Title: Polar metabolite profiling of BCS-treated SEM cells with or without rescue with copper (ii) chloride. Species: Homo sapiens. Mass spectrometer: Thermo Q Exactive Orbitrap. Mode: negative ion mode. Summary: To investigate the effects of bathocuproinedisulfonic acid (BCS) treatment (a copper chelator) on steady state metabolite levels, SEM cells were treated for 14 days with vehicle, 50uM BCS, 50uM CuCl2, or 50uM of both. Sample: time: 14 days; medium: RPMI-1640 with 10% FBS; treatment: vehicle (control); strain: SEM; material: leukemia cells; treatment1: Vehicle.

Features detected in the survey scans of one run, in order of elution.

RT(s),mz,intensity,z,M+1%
316,398.808,1.9e6,-,-
318,247.977,1.9e6,-,-
319,151.994,1.5e6,-,-
327,307.127,1.8e6,-,-
334,310.978,1.4e6,-,-
337,78.906,1.6e6,-,-
347,391.179,1.9e6,-,-
350,138.943,2.0e6,-,-
350,120.999,1.6e6,-,-
351,78.906,1.8e6,-,-
353,241.975,1.8e6,-,-
353,189.979,1.7e6,-,-
353,151.994,1.4e6,-,-
354,255.980,1.6e6,-,-
356,795.939,1.8e6,-,-
357,241.036,7.8e5,-,-
357,396.176,7.2e5,-,-
359,145.014,1.2e6,-,-
360,91.022,1.5e6,-,-
360,115.076,1.4e6,-,-
360,154.996,1.1e6,-,-
361,283.264,6.9e5,-,-
362,157.123,1.5e6,-,-
362,494.890,9.5e5,-,-
362,165.041,6.5e5,-,-
363,395.941,1.2e6,-,-
364,154.985,1.7e6,-,-
364,199.991,6.6e5,-,-
364,123.009,4.1e5,-,-
364,123.986,4.1e5,-,-
364,94.996,3.9e5,-,-
364,627.950,3.1e5,-,-
364,244.007,2.2e5,-,-
366,625.952,1.0e6,-,-
366,395.177,1.5e6,-,-
366,258.092,5.6e5,-,-
366,776.963,4.8e5,-,-
366,183.988,4.5e5,-,-
366,171.103,3.9e5,-,-
366,256.237,3.5e5,-,-
